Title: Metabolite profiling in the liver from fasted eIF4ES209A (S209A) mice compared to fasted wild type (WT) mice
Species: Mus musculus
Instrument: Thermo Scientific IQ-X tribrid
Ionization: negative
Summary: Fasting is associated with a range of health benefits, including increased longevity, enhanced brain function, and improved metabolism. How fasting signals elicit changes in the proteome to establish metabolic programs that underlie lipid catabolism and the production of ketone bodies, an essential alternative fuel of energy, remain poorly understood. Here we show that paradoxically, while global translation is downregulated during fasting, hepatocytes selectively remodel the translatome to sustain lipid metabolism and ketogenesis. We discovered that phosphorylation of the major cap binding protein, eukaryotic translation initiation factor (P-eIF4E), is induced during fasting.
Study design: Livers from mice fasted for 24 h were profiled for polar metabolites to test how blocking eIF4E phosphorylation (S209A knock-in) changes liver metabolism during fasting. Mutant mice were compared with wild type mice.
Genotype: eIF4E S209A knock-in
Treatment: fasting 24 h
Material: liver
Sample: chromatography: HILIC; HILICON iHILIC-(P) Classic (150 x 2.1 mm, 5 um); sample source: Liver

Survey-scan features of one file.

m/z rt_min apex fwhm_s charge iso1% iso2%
355.118 5.68 1.5e5 9 1 15 -
293.115 5.68 3.9e4 9 - - -
864.181 5.68 3.3e4 9 1 37 -
254.034 5.68 3.3e4 22 - - -
431.587 5.68 3.0e4 9 2 30 -
179.047 5.68 2.4e4 8 - - -
244.119 5.68 1.6e4 23 - - -
136.892 5.70 2.0e5 30 - - -
169.834 5.70 1.5e5 24 - - -
171.832 5.70 7.1e4 24 - - -
135.895 5.70 6.1e4 32 - - -
246.081 5.70 5.8e4 9 1 16 -
153.031 5.70 2.9e4 11 - - -
132.900 5.70 2.6e4 32 - - -
137.892 5.70 2.3e4 30 - - -
613.304 5.70 2.2e4 11 1 31 -
218.067 5.70 1.9e4 11 - - -
275.089 5.70 1.5e4 8 - - -
290.100 5.73 1.2e5 8 1 8 -
119.035 5.73 9.2e4 11 - - -
125.097 5.73 8.9e4 8 - - -
305.082 5.73 4.7e4 6 - - -
360.087 5.73 4.4e4 11 - - -
93.547 5.73 4.1e4 6 - - -
246.098 5.73 1.7e4 14 - - -
245.007 5.73 1.7e4 21 - - -
219.045 5.73 1.5e4 23 - - -
241.108 5.73 1.4e4 8 - - -
321.131 5.75 2.3e5 8 1 12 -
338.110 5.75 1.5e5 8 1 15 -
205.083 5.75 1.3e5 9 - - -
195.051 5.75 1.2e5 21 1 7 -
241.083 5.75 1.1e5 8 - - -
300.040 5.75 9.6e4 44 1 9 -
310.097 5.75 8.5e4 6 - - -
192.051 5.75 6.3e4 8 - - -
310.070 5.75 5.3e4 8 - - -
196.048 5.75 4.7e4 8 - - -
280.069 5.75 4.6e4 8 - - -
162.023 5.75 4.6e4 8 - - -
304.086 5.75 3.9e4 6 - - -
212.024 5.75 3.6e4 8 - - -
223.074 5.75 3.2e4 8 - - -
243.146 5.75 3.2e4 8 - - -
198.088 5.75 2.9e4 8 - - -
187.108 5.75 2.9e4 8 - - -
203.104 5.75 2.8e4 9 - - -
196.085 5.75 2.4e4 6 - - -
734.160 5.75 2.4e4 8 - - -
290.107 5.75 2.1e4 6 - - -
312.067 5.75 1.8e4 6 - - -
429.236 5.75 1.8e4 8 - - -
230.998 5.75 1.7e4 21 - - -
274.093 5.75 1.7e4 8 - - -
217.096 5.75 1.7e4 6 - - -
261.055 5.75 1.6e4 20 - - -
171.078 5.75 1.5e4 12 - - -
159.066 5.78 1.1e5 8 - - -
236.060 5.78 9.1e4 8 - - -
145.062 5.78 9.1e4 11 - - -
269.055 5.78 7.0e4 8 - - -
242.104 5.78 5.2e4 12 - - -
302.161 5.78 5.0e4 8 - - -
246.110 5.78 3.7e4 11 - - -
150.042 5.78 2.6e4 9 - - -
187.105 5.78 2.2e4 9 - - -
261.135 5.78 2.1e4 8 - - -
233.078 5.78 2.0e4 8 - - -
271.052 5.78 1.9e4 8 - - -
143.046 5.78 1.4e4 9 - - -
146.082 5.80 2.1e5 8 - - -
202.120 5.80 1.3e5 11 1 8 -
189.041 5.80 1.0e5 9 - - -
94.925 5.80 8.4e4 16 - - -
201.088 5.80 7.6e4 9 - - -
196.065 5.80 6.5e4 21 - - -
260.089 5.80 5.8e4 8 - - -
135.035 5.80 5.4e4 8 - - -
215.033 5.80 5.1e4 15 - - -
132.946 5.80 5.0e4 9 - - -
190.072 5.80 3.7e4 9 - - -
135.036 5.80 3.5e4 6 - - -
208.935 5.80 2.9e4 9 - - -
108.902 5.80 2.5e4 18 - - -
308.078 5.80 2.4e4 6 - - -
173.000 5.80 2.3e4 9 - - -
124.988 5.80 2.3e4 11 - - -
134.943 5.80 1.8e4 6 - - -
96.922 5.80 1.6e4 15 - - -
258.075 5.83 2.4e5 9 1 8 33
226.039 5.83 2.1e5 11 1 7 5
92.928 5.83 1.3e5 16 - - -
463.151 5.83 7.5e4 7 - - -
250.072 5.83 7.2e4 8 1 24 -
124.007 5.83 7.2e4 9 - - -
172.001 5.83 6.8e4 12 - - -
242.115 5.83 6.8e4 8 - - -
166.018 5.83 5.7e4 18 - - -
204.999 5.83 5.3e4 13 - - -
224.981 5.83 5.3e4 12 - - -
290.088 5.83 5.0e4 8 - - -
222.099 5.83 4.1e4 8 - - -
118.051 5.83 3.4e4 12 - - -
242.991 5.83 2.7e4 12 - - -
286.060 5.83 2.3e4 12 - - -
162.041 5.83 2.3e4 15 - - -
188.093 5.83 2.2e4 15 - - -
201.054 5.83 2.2e4 8 - - -
269.009 5.83 2.1e4 7 - - -
172.062 5.83 2.0e4 13 - - -
374.157 5.83 1.9e4 9 - - -
175.025 5.83 1.9e4 27 - - -
204.015 5.83 1.8e4 13 - - -
263.096 5.83 1.7e4 6 - - -
226.979 5.83 1.6e4 15 - - -
327.181 5.83 1.6e4 21 - - -
110.899 5.83 1.5e4 16 - - -
356.019 5.83 1.5e4 11 - - -
392.077 5.83 1.5e4 6 - - -
217.030 5.83 1.5e4 15 - - -
154.062 5.83 1.4e4 13 - - -
103.004 5.85 2.4e5 9 - - -
71.014 5.85 1.7e5 16 - - -
238.049 5.85 1.7e5 7 - - -
133.014 5.85 1.2e5 12 - - -
132.030 5.85 1.1e5 7 - - -
270.065 5.85 8.6e4 9 - - -
115.004 5.85 6.8e4 18 - - -
274.130 5.85 6.0e4 7 - - -
240.046 5.85 5.6e4 7 - - -
227.002 5.85 5.1e4 15 - - -
116.983 5.85 4.9e4 18 - - -
272.994 5.85 4.2e4 9 - - -
247.014 5.85 3.6e4 9 - - -
190.036 5.85 3.3e4 19 - - -
160.025 5.85 2.6e4 10 - - -
417.180 5.85 2.4e4 15 - - -
112.012 5.85 1.8e4 21 - - -
273.109 5.85 1.8e4 6 - - -
139.007 5.85 1.7e4 9 - - -
130.015 5.85 1.5e4 15 - - -
443.125 5.85 1.5e4 6 - - -
184.986 5.85 1.5e4 15 - - -
130.999 5.85 1.4e4 18 - - -
115.999 5.85 1.4e4 10 - - -
204.051 5.88 1.2e5 7 - - -
202.072 5.88 9.8e4 9 - - -
114.020 5.88 5.4e4 9 - - -
124.991 5.88 4.7e4 9 - - -
125.024 5.88 4.2e4 9 - - -
130.051 5.88 3.6e4 12 - - -
302.066 5.88 3.5e4 15 - - -
230.078 5.88 2.7e4 13 - - -
192.088 5.88 2.4e4 7 - - -
217.083 5.88 2.2e4 9 - - -
320.118 5.88 1.7e4 6 - - -
154.999 5.88 1.7e4 16 - - -
308.099 5.88 1.6e4 13 - - -
381.116 5.88 1.5e4 9 - - -
178.037 5.88 1.5e4 12 - - -
167.023 5.90 2.4e5 7 - - -
292.140 5.90 1.2e5 7 1 13 -
226.013 5.90 8.4e4 19 1 16 34
169.020 5.90 8.1e4 7 1 11 -
201.077 5.90 5.5e4 9 - - -
349.151 5.90 3.2e4 7 - - -
185.082 5.90 3.0e4 10 - - -
375.123 5.90 2.7e4 9 - - -
85.029 5.93 1.8e5 23 1 4 -
366.080 5.93 1.7e5 9 1 15 9
87.009 5.93 1.6e5 50 - - -
278.088 5.93 1.5e5 7 1 12 8
181.029 5.93 1.4e5 12 1 6 8
360.097 5.93 1.4e5 7 - - -
117.019 5.93 1.3e5 21 - - -
167.837 5.93 1.1e5 24 - - -
267.109 5.93 1.0e5 7 1 13 9
112.988 5.93 8.6e4 21 - - -
252.066 5.93 7.5e4 13 1 8 -
230.103 5.93 6.1e4 7 - - -
83.014 5.93 5.8e4 23 - - -
288.092 5.93 5.4e4 7 - - -
270.075 5.93 5.1e4 6 - - -
206.031 5.93 3.4e4 21 - - -
72.993 5.93 3.0e4 41 - - -
112.972 5.93 2.9e4 6 - - -
103.999 5.93 2.8e4 36 - - -
89.027 5.93 2.6e4 19 - - -
287.125 5.93 2.5e4 7 - - -
216.088 5.93 2.5e4 9 - - -
392.114 5.93 2.4e4 7 - - -
157.087 5.93 2.4e4 10 - - -
303.085 5.93 2.0e4 6 - - -
173.829 5.93 1.9e4 23 - - -
272.072 5.93 1.9e4 6 - - -
82.961 5.93 1.9e4 7 - - -
99.011 5.93 1.5e4 16 - - -
497.235 5.95 1.1e5 6 - - -
189.004 5.95 6.5e4 26 - - -
161.009 5.95 6.0e4 24 - - -
